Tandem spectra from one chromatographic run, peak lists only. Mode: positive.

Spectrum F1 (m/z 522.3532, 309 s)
mzs <- c(86.0594, 104.0742, 124.9706, 130.9736, 176.9704, 184.0507, 185.0547, 194.9805, 258.0942, 339.2831, 504.3438, 520.3250, 522.3498)
intensities <- c(50, 194, 65, 61, 41, 1000, 66, 53, 41, 51, 39, 48, 115)

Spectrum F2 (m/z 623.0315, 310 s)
mzs <- c(287.9330, 289.9288, 291.9239, 331.9419, 333.9376, 351.9502, 353.9452, 393.9627, 413.9702, 415.9654, 455.9815, 457.9770, 475.9885, 477.9847, 540.0037, 541.0066, 558.0151, 623.0319)
intensities <- c(42, 70, 44, 122, 43, 83, 44, 228, 145, 125, 179, 66, 230, 359, 1000, 86, 319, 902)

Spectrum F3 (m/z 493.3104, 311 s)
mzs <- c(84.0431, 120.0494, 130.9714, 183.1261, 197.1068, 211.1242, 221.1031, 229.1382, 235.1288, 493.3093)
intensities <- c(34, 47, 51, 37, 50, 36, 32, 90, 39, 1000)

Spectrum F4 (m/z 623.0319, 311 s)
mzs <- c(269.9223, 287.9346, 289.9292, 331.9426, 351.9512, 353.9468, 373.9557, 393.9626, 413.9704, 415.9662, 455.9824, 457.9775, 475.9890, 477.9848, 540.0035, 541.0062, 558.0156, 623.0327)
intensities <- c(51, 50, 77, 151, 90, 57, 54, 246, 164, 139, 205, 60, 250, 425, 1000, 98, 350, 874)

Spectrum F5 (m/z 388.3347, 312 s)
mzs <- c(70.0256, 88.0401, 114.0591, 130.9718, 132.0730, 133.0756, 150.0862, 283.2491, 284.2522, 388.3333)
intensities <- c(38, 51, 105, 55, 566, 43, 61, 1000, 214, 149)

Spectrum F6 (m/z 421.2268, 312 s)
mzs <- c(98.9413, 112.9584, 130.9720, 146.9546, 148.9839, 203.0243, 211.1274, 221.0356, 247.0579, 321.1325, 322.1355, 331.9452, 393.9678, 413.9669, 419.1767, 419.2366, 419.2719, 421.2263)
intensities <- c(198, 141, 604, 289, 562, 87, 85, 376, 79, 542, 146, 71, 86, 83, 854, 114, 75, 1000)

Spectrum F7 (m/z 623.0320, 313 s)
mzs <- c(125.9620, 269.9221, 289.9294, 291.9261, 331.9425, 351.9490, 353.9465, 393.9633, 413.9711, 415.9643, 455.9830, 457.9782, 475.9890, 477.9839, 540.0038, 541.0062, 558.0150, 623.0313)
intensities <- c(54, 49, 81, 49, 115, 97, 45, 267, 153, 151, 218, 61, 246, 429, 1000, 94, 331, 917)

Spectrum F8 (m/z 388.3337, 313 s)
mzs <- c(88.0399, 114.0235, 114.0604, 115.0566, 130.9722, 132.0730, 133.0780, 225.0215, 283.2494, 284.2523)
intensities <- c(55, 90, 86, 58, 185, 711, 53, 139, 1000, 99)

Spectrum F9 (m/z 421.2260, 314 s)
mzs <- c(82.9448, 98.9401, 100.9582, 112.9592, 130.9735, 146.9558, 148.9860, 155.0541, 167.0011, 211.1249, 221.0367, 321.1328, 329.9440, 393.9680, 413.9719, 415.9700, 419.1751, 421.2234)
intensities <- c(82, 202, 113, 229, 730, 448, 493, 108, 96, 162, 347, 659, 93, 120, 135, 107, 1000, 907)

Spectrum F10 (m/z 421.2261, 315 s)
mzs <- c(70.0260, 98.9418, 125.9632, 130.9721, 146.9539, 148.9852, 166.9973, 171.0895, 197.1083, 203.0252, 205.0203, 211.1266, 223.0282, 321.1275, 331.9419, 362.2564, 393.9624, 421.2242)
intensities <- c(89, 143, 94, 1000, 126, 691, 124, 97, 114, 84, 109, 175, 115, 125, 140, 283, 143, 473)

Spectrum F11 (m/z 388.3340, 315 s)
mzs <- c(114.0590, 130.9740, 132.0733, 133.0744, 150.0875, 225.0222, 283.2494, 284.2553, 285.2540, 388.3326)
intensities <- c(94, 153, 933, 124, 114, 47, 1000, 273, 62, 132)

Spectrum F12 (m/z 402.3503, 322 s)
mzs <- c(133.0365, 140.0104, 283.2490, 284.2516, 285.2536, 297.2671)
intensities <- c(164, 42, 1000, 181, 37, 38)

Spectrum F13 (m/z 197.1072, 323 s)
mzs <- c(70.0265, 72.0431, 91.0186, 98.0261, 100.0425, 114.0234, 124.0823, 126.0467, 137.0419, 141.1129, 152.0813, 153.0392, 154.0480, 155.0476, 169.1106, 180.0771, 195.0878, 197.1064)
intensities <- c(494, 201, 65, 675, 91, 62, 385, 53, 62, 151, 92, 115, 1000, 57, 333, 60, 72, 325)

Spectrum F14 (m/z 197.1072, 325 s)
mzs <- c(70.0272, 72.0422, 98.0262, 100.0415, 124.0824, 126.0482, 141.1102, 152.0817, 153.0376, 154.0470, 155.0529, 169.1096, 180.0786, 195.0911, 197.1069)
intensities <- c(377, 199, 462, 52, 424, 64, 145, 70, 148, 1000, 70, 357, 82, 48, 232)

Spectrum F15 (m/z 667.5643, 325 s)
mzs <- c(70.0266, 115.0559, 116.0400, 133.0680, 184.0538, 229.1350, 237.2024, 254.2359, 311.2764, 333.2798, 351.2903, 352.2778, 353.2774, 369.3018, 370.3112, 387.3199, 665.5883, 667.5617)
intensities <- c(63, 1000, 231, 68, 68, 88, 81, 61, 66, 181, 561, 241, 112, 345, 75, 89, 64, 478)

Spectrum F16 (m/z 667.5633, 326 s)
mzs <- c(115.0555, 116.0395, 159.0492, 184.0486, 212.0845, 229.1389, 237.1996, 333.2788, 351.2886, 352.2859, 353.2790, 369.3017, 370.3005, 387.3124, 473.2738, 504.4236, 665.5784, 667.5607)
intensities <- c(1000, 154, 111, 124, 85, 113, 82, 135, 612, 323, 80, 486, 132, 68, 113, 94, 77, 467)

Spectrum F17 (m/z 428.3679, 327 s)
mzs <- c(99.0088, 110.0385, 184.9661, 215.1182, 219.0979, 223.0263, 228.9614, 309.2657, 310.2703, 311.2711, 324.3133, 428.3642)
intensities <- c(41, 52, 41, 104, 36, 58, 50, 1000, 248, 73, 71, 100)

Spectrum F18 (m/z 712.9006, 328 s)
mzs <- c(86.0606, 176.0154, 199.1597, 201.1025, 203.0641, 229.0988, 231.0613, 232.0640, 247.0595, 258.0917, 284.1503, 286.1239, 300.1446, 302.1042, 399.1255, 417.1372, 418.1378, 530.2266)
intensities <- c(406, 133, 142, 490, 159, 196, 1000, 132, 165, 136, 175, 248, 228, 398, 215, 596, 141, 153)

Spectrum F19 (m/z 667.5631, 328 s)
mzs <- c(115.0556, 116.0404, 116.0585, 133.0686, 159.0519, 229.1384, 237.2015, 333.2792, 334.2825, 349.2748, 351.2895, 352.2791, 353.2792, 369.3020, 370.3065, 387.3130, 455.1986, 667.5586)
intensities <- c(1000, 338, 79, 96, 92, 101, 96, 183, 80, 78, 561, 337, 201, 367, 204, 68, 95, 577)

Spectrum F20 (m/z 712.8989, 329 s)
mzs <- c(86.0611, 129.0712, 176.0168, 201.1033, 229.1005, 231.0603, 232.0637, 247.0565, 284.1463, 286.1289, 300.1397, 302.1038, 304.1060, 399.1255, 417.1388, 418.1410, 530.2220, 537.4900)
intensities <- c(246, 160, 130, 532, 325, 1000, 132, 149, 317, 160, 139, 608, 115, 214, 512, 161, 203, 145)

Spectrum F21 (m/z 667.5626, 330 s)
mzs <- c(70.0258, 115.0552, 116.0408, 133.0683, 229.1352, 237.2049, 311.2795, 312.2851, 333.2807, 351.2911, 352.2745, 353.2802, 354.2978, 369.3031, 370.3053, 665.4236, 665.5784, 667.5624)
intensities <- c(104, 1000, 192, 90, 91, 80, 89, 42, 111, 572, 257, 56, 42, 341, 113, 56, 48, 383)

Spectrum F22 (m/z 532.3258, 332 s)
mzs <- c(70.0247, 102.0573, 127.0544, 155.0553, 156.0605, 171.0512, 229.1370, 311.2821, 312.2876, 337.1747, 408.3369, 529.3494, 530.3582, 532.3213)
intensities <- c(52, 119, 71, 143, 43, 42, 207, 1000, 186, 42, 56, 155, 64, 137)

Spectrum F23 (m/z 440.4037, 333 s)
mzs <- c(70.0259, 85.0273, 102.0577, 120.0547, 123.0875, 130.9734, 136.0470, 171.0368, 183.1264, 211.1209, 229.1392, 283.2472, 284.2507, 300.2786, 340.3092, 341.3166, 438.1926, 440.4046)
intensities <- c(43, 46, 274, 47, 102, 56, 49, 43, 84, 59, 43, 669, 230, 110, 1000, 322, 46, 363)

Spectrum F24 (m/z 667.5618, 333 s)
mzs <- c(70.0270, 115.0556, 116.0401, 116.0583, 141.0363, 229.1358, 237.2052, 238.2086, 333.2780, 351.2898, 352.2773, 353.2775, 369.3008, 370.3020, 387.3148, 455.1994, 665.5834, 667.5623)
intensities <- c(118, 1000, 242, 72, 65, 59, 70, 52, 140, 551, 345, 59, 563, 110, 79, 83, 61, 383)

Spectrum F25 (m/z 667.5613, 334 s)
mzs <- c(70.0258, 115.0556, 116.0397, 116.0581, 133.0713, 159.0528, 229.1369, 237.2055, 311.2870, 333.2791, 351.2913, 352.2763, 353.2830, 369.3016, 370.3089, 455.2003, 665.5892, 667.5641)
intensities <- c(110, 1000, 172, 148, 119, 83, 105, 83, 101, 131, 538, 414, 157, 380, 122, 64, 62, 463)

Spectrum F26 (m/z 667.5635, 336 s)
mzs <- c(70.0260, 115.0556, 116.0411, 116.0600, 133.0681, 159.0499, 219.1916, 229.1364, 237.2051, 311.2800, 333.2749, 334.2833, 351.2921, 352.2807, 353.2815, 369.3034, 370.3075, 667.5660)
intensities <- c(60, 1000, 117, 83, 74, 114, 50, 66, 46, 71, 70, 48, 576, 371, 108, 425, 100, 370)

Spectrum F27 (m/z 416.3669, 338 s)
mzs <- c(88.0403, 114.0595, 132.0735, 133.0774, 283.2480, 311.2817, 312.2834, 313.2881, 416.3662)
intensities <- c(45, 75, 602, 53, 51, 1000, 271, 52, 238)

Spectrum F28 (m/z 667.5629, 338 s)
mzs <- c(70.0265, 115.0553, 116.0385, 116.0584, 133.0684, 141.0391, 159.0499, 237.2029, 306.2666, 333.2759, 351.2896, 352.2778, 353.2810, 369.3010, 370.3057, 387.3118, 664.4782, 667.5616)
intensities <- c(129, 1000, 131, 41, 142, 70, 71, 97, 63, 115, 556, 351, 69, 537, 116, 46, 44, 476)

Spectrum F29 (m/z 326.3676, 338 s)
mzs <- c(86.0619, 130.0308, 184.1861, 186.2006, 187.2040, 326.3665)
intensities <- c(26, 23, 33, 194, 28, 1000)

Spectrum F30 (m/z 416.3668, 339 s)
mzs <- c(70.0271, 88.0397, 114.0595, 132.0733, 133.0767, 150.0863, 311.2822, 312.2856, 313.2924, 416.3644)
intensities <- c(35, 35, 86, 710, 70, 91, 1000, 291, 34, 138)

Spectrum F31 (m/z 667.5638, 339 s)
mzs <- c(70.0257, 115.0554, 116.0398, 116.0582, 133.0673, 159.0524, 229.1388, 237.2027, 333.2791, 351.2900, 352.2785, 353.2805, 369.3022, 370.3042, 387.3095, 664.4661, 665.4683, 667.5613)
intensities <- c(86, 1000, 155, 65, 62, 73, 59, 103, 109, 554, 196, 56, 450, 102, 57, 211, 84, 365)

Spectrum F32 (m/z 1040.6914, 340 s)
mzs <- c(86.0619, 227.1568, 245.1666, 326.2308, 328.1740, 356.2319, 441.2635, 442.2687, 459.2749, 469.3235, 470.3234, 572.3560, 582.4097, 583.4131, 681.4825, 682.4886, 685.4488, 686.4521)
intensities <- c(136, 242, 90, 128, 147, 669, 341, 110, 137, 1000, 275, 92, 712, 240, 425, 121, 575, 169)

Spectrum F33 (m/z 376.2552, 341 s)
mzs <- c(86.0245, 91.0200, 117.0390, 119.0554, 120.0593, 131.0579, 145.0745, 146.0793, 157.0764, 159.0923, 160.0941, 171.0942, 185.1097, 249.1489, 376.2522)
intensities <- c(205, 36, 250, 704, 70, 177, 1000, 106, 69, 519, 89, 32, 101, 31, 140)

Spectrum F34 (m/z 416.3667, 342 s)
mzs <- c(70.0275, 114.0603, 120.0517, 132.0731, 133.0798, 150.0852, 251.0303, 311.2827, 312.2880, 416.3669)
intensities <- c(31, 85, 38, 736, 59, 51, 242, 1000, 341, 197)

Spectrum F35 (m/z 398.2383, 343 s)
mzs <- c(340.3428, 396.2260, 398.2372)
intensities <- c(31, 71, 1000)

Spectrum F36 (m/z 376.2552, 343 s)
mzs <- c(86.0248, 91.0185, 117.0397, 119.0552, 120.0578, 130.0485, 130.9725, 131.0565, 145.0741, 146.0766, 148.9848, 157.0760, 159.0910, 160.0957, 171.0920, 185.1084, 186.1121, 376.2539)
intensities <- c(146, 65, 197, 719, 65, 45, 37, 180, 1000, 93, 39, 39, 504, 97, 67, 47, 41, 53)

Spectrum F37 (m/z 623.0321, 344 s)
mzs <- c(269.9226, 289.9285, 331.9436, 351.9503, 373.9552, 393.9620, 413.9698, 415.9659, 455.9827, 457.9802, 475.9898, 477.9841, 540.0034, 541.0060, 558.0159, 619.4406, 620.4431, 623.0313)
intensities <- c(44, 79, 122, 80, 47, 212, 130, 136, 188, 60, 221, 369, 1000, 98, 308, 82, 81, 895)

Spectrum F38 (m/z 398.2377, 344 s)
mzs <- c(340.3463, 396.2213, 398.2377)
intensities <- c(83, 42, 1000)

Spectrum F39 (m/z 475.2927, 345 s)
mzs <- c(229.1370, 251.0309, 252.0351, 307.0970, 308.1016, 363.1626, 364.1671, 473.3296)
intensities <- c(50, 1000, 158, 874, 187, 638, 189, 44)

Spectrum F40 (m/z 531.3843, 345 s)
mzs <- c(102.0565, 120.0489, 155.0558, 201.0972, 229.1335, 311.2822, 312.2831, 408.3387, 529.3383, 531.3841)
intensities <- c(15, 12, 31, 11, 23, 148, 28, 10, 23, 1000)

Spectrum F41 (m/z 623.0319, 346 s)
mzs <- c(125.9623, 289.9294, 331.9432, 351.9515, 353.9461, 393.9634, 413.9702, 415.9655, 455.9819, 457.9781, 475.9894, 477.9851, 540.0042, 541.0080, 558.0156, 619.4393, 620.4431, 623.0316)
intensities <- c(45, 72, 128, 87, 49, 237, 138, 149, 183, 60, 235, 385, 1000, 102, 322, 60, 71, 841)

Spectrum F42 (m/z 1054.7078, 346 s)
mzs <- c(227.1561, 328.1753, 370.2510, 371.2551, 441.2654, 442.2662, 459.2763, 483.3389, 484.3410, 554.3536, 572.3629, 596.4257, 597.4286, 685.4493, 686.4534, 687.4619, 695.4950, 696.5013)
intensities <- c(249, 133, 761, 116, 579, 128, 106, 1000, 329, 102, 104, 701, 269, 701, 274, 95, 388, 147)

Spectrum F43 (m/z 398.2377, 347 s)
mzs <- c(174.9902, 340.3450, 398.2371)
intensities <- c(108, 180, 1000)

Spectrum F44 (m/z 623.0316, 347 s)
mzs <- c(269.9226, 287.9345, 289.9305, 329.9471, 331.9432, 351.9506, 393.9631, 395.9606, 413.9702, 415.9657, 455.9823, 457.9766, 475.9903, 477.9844, 540.0030, 541.0076, 558.0137, 623.0314)
intensities <- c(47, 49, 67, 44, 125, 83, 240, 44, 128, 151, 209, 60, 244, 384, 1000, 88, 316, 888)

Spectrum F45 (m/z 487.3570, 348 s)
mzs <- c(136.0461, 229.1365, 485.1069, 485.3016, 487.3568)
intensities <- c(17, 26, 148, 10, 1000)

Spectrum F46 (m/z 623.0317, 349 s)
mzs <- c(269.9232, 289.9292, 290.9156, 331.9436, 351.9486, 353.9462, 373.9551, 393.9626, 413.9699, 415.9657, 455.9821, 457.9769, 475.9889, 477.9850, 540.0035, 541.0059, 558.0145, 623.0319)
intensities <- c(62, 72, 50, 114, 77, 53, 52, 237, 126, 152, 197, 67, 233, 401, 1000, 96, 330, 862)

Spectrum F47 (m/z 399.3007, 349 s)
mzs <- c(311.2823, 312.2833, 399.3000)
intensities <- c(549, 111, 1000)

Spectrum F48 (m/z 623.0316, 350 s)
mzs <- c(269.9208, 289.9309, 290.9135, 331.9434, 351.9509, 393.9622, 395.9582, 413.9693, 415.9659, 455.9831, 457.9803, 475.9905, 477.9845, 478.9845, 540.0041, 541.0043, 558.0148, 623.0328)
intensities <- c(60, 78, 52, 127, 104, 241, 50, 155, 156, 190, 66, 252, 402, 50, 1000, 87, 340, 886)

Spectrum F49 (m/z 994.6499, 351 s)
mzs <- c(199.1586, 227.1553, 229.0995, 310.1896, 328.1738, 328.2039, 423.2762, 441.2700, 536.3613, 554.3679, 555.3804, 667.4371, 669.4075, 685.4538, 686.4556, 881.5598, 976.6351, 994.6531)
intensities <- c(168, 308, 193, 187, 274, 163, 418, 473, 187, 432, 183, 155, 168, 1000, 321, 202, 221, 904)

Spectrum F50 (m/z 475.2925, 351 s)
mzs <- c(251.0306, 252.0334, 307.0968, 308.1010, 363.1635, 364.1663, 419.2278)
intensities <- c(1000, 128, 872, 194, 692, 141, 49)

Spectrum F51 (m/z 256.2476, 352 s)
mzs <- c(74.0202, 88.0400, 100.0418, 102.0585, 116.0760, 130.0947, 130.9718, 181.0546, 211.0348, 229.0445, 256.2479)
intensities <- c(33, 64, 35, 133, 43, 50, 32, 33, 31, 29, 1000)

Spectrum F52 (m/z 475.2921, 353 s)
mzs <- c(147.0918, 251.0299, 252.0322, 307.0972, 308.1012, 363.1630, 364.1662, 365.1674, 419.2267)
intensities <- c(42, 1000, 175, 781, 214, 644, 221, 34, 37)

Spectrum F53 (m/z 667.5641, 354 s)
mzs <- c(70.0263, 115.0556, 116.0399, 116.0575, 133.0679, 141.0383, 159.0509, 237.2045, 283.2497, 333.2784, 351.2911, 352.2767, 353.2802, 369.3021, 370.3059, 387.3121, 665.5800, 667.5611)
intensities <- c(65, 1000, 142, 68, 92, 65, 105, 89, 39, 141, 494, 354, 65, 416, 151, 54, 46, 419)

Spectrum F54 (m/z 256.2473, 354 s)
mzs <- c(88.0405, 102.0580, 130.0980, 195.0902, 256.2476)
intensities <- c(71, 126, 55, 79, 1000)

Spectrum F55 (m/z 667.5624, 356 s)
mzs <- c(70.0266, 115.0554, 116.0397, 116.0594, 133.0684, 141.0383, 159.0504, 237.2045, 333.2796, 334.2827, 351.2906, 352.2802, 353.2806, 369.3022, 370.3055, 387.3103, 665.5852, 667.5636)
intensities <- c(83, 1000, 138, 69, 87, 41, 74, 79, 158, 40, 542, 264, 83, 402, 104, 58, 50, 397)

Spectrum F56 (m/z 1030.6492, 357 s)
mzs <- c(1030.6476)
intensities <- c(1000)

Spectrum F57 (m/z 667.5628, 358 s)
mzs <- c(70.0267, 115.0560, 116.0400, 116.0583, 133.0679, 159.0502, 237.2035, 283.2507, 311.2804, 333.2797, 334.2810, 351.2904, 352.2778, 353.2767, 369.3033, 370.3048, 387.3130, 667.5611)
intensities <- c(84, 1000, 183, 81, 91, 90, 73, 58, 37, 110, 35, 659, 380, 105, 497, 113, 69, 534)

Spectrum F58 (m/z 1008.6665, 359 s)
mzs <- c(227.1572, 324.2060, 328.1756, 342.2156, 360.2043, 437.2953, 441.2657, 455.3058, 550.3825, 554.3561, 568.3943, 569.3969, 667.4619, 683.4271, 685.4512, 686.4534, 895.5800, 1008.6637)
intensities <- c(235, 253, 183, 172, 137, 225, 496, 313, 182, 161, 366, 117, 204, 120, 1000, 420, 155, 922)

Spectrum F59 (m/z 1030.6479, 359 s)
mzs <- c(1030.6479)
intensities <- c(1000)

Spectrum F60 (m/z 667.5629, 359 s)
mzs <- c(70.0263, 115.0556, 116.0399, 116.0583, 133.0686, 159.0509, 237.2032, 283.2472, 333.2811, 334.2823, 351.2910, 352.2776, 353.2771, 369.3007, 370.3059, 387.3155, 665.5884, 667.5627)
intensities <- c(36, 1000, 188, 67, 70, 78, 53, 39, 133, 36, 576, 273, 93, 472, 128, 56, 59, 479)

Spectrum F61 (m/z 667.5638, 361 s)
mzs <- c(70.0270, 115.0559, 116.0398, 116.0580, 133.0691, 141.0390, 159.0510, 237.2024, 311.2818, 333.2787, 351.2906, 352.2773, 353.2803, 369.3027, 370.3043, 387.3154, 665.5831, 667.5638)
intensities <- c(82, 1000, 174, 78, 58, 35, 80, 52, 33, 142, 549, 372, 93, 465, 107, 70, 33, 377)

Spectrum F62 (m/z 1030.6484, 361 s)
mzs <- c(786.4606, 828.4426, 1030.6460)
intensities <- c(11, 10, 1000)

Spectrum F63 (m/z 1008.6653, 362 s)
mzs <- c(199.1606, 227.1568, 229.0999, 324.2078, 328.1760, 342.1935, 395.2563, 437.2946, 441.2615, 455.3041, 550.3820, 554.3572, 568.3945, 667.4539, 685.4530, 686.4520, 990.6580, 1008.6657)
intensities <- c(134, 281, 148, 168, 149, 134, 113, 200, 286, 239, 133, 142, 252, 256, 977, 302, 141, 1000)

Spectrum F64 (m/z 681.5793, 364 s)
mzs <- c(115.0557, 116.0404, 116.0578, 133.0683, 141.0402, 159.0509, 230.0975, 333.2781, 349.2749, 351.2903, 352.2788, 353.2798, 367.2837, 369.3019, 370.3073, 387.3134, 679.5613, 681.5798)
intensities <- c(1000, 111, 57, 109, 61, 82, 65, 131, 76, 482, 220, 73, 56, 510, 102, 57, 74, 423)

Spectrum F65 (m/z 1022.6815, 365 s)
mzs <- c(199.1598, 227.1573, 328.1748, 338.2216, 342.1913, 356.2334, 441.2647, 451.3123, 469.3222, 554.3527, 564.4021, 582.4091, 681.4808, 685.4511, 686.4529, 909.5925, 1004.6671, 1022.6793)
intensities <- c(146, 261, 225, 237, 150, 175, 465, 230, 268, 181, 139, 282, 167, 1000, 393, 152, 135, 851)

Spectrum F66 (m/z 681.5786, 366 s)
mzs <- c(115.0554, 116.0394, 116.0588, 133.0690, 159.0510, 237.2044, 333.2802, 349.2776, 350.2566, 351.2906, 352.2774, 353.2844, 367.2861, 369.3022, 370.3046, 387.3090, 679.5688, 681.5774)
intensities <- c(1000, 122, 44, 79, 102, 76, 125, 63, 42, 452, 306, 67, 84, 445, 126, 48, 111, 389)

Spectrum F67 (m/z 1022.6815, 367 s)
mzs <- c(199.1593, 227.1571, 229.1003, 328.1760, 338.2217, 342.1917, 356.2336, 441.2649, 451.3116, 469.3228, 554.3532, 564.3983, 582.4099, 681.4803, 685.4507, 686.4532, 909.5954, 1022.6805)
intensities <- c(125, 271, 130, 226, 257, 138, 178, 477, 213, 296, 162, 142, 323, 147, 1000, 377, 135, 841)

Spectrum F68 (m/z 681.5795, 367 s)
mzs <- c(70.0259, 115.0558, 116.0399, 116.0573, 133.0693, 141.0375, 159.0509, 237.2031, 333.2803, 349.2737, 351.2905, 352.2768, 353.2773, 367.2873, 369.3034, 370.3073, 679.5693, 681.5790)
intensities <- c(59, 1000, 184, 88, 92, 59, 93, 65, 98, 48, 521, 292, 63, 92, 432, 101, 65, 474)

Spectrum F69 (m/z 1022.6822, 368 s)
mzs <- c(86.0609, 227.1570, 229.1003, 328.1756, 338.2224, 342.1926, 356.2346, 441.2654, 451.3123, 469.3229, 554.3531, 564.3997, 582.4103, 681.4800, 685.4509, 686.4545, 909.5964, 1022.6818)
intensities <- c(140, 302, 134, 233, 265, 165, 183, 486, 237, 300, 170, 158, 340, 158, 1000, 378, 156, 965)

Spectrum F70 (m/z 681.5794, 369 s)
mzs <- c(70.0263, 115.0558, 116.0406, 116.0574, 133.0692, 141.0384, 159.0503, 333.2796, 349.2766, 350.2643, 351.2905, 352.2772, 353.2769, 367.2886, 369.3020, 370.3066, 679.5620, 681.5764)
intensities <- c(108, 1000, 149, 75, 53, 69, 69, 73, 54, 58, 483, 327, 44, 63, 387, 83, 55, 506)

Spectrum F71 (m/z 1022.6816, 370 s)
mzs <- c(86.0607, 227.1571, 229.1003, 328.1755, 338.2219, 342.1912, 356.2336, 441.2655, 451.3122, 469.3233, 554.3527, 564.3998, 582.4105, 681.4822, 685.4500, 686.4538, 909.5936, 1022.6806)
intensities <- c(146, 344, 160, 255, 293, 174, 234, 505, 248, 341, 169, 150, 363, 138, 1000, 386, 152, 835)

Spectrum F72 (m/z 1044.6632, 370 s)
mzs <- c(800.4794, 1044.6631)
intensities <- c(6, 1000)

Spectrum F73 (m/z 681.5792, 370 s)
mzs <- c(70.0263, 115.0554, 116.0389, 116.0578, 133.0691, 159.0526, 237.2052, 333.2809, 349.2763, 351.2896, 352.2773, 353.2766, 367.2865, 369.3029, 370.3016, 387.3150, 679.5667, 681.5781)
intensities <- c(70, 1000, 164, 62, 130, 99, 73, 149, 74, 528, 366, 70, 62, 497, 127, 52, 47, 546)

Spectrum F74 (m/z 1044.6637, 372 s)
mzs <- c(707.4362, 800.4743, 1044.6628)
intensities <- c(7, 8, 1000)

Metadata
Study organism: Skin microbe isolates
Mass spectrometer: impact HD
This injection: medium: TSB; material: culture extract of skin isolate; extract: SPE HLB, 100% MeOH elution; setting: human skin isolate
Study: Human Skin Microbiome Isolates
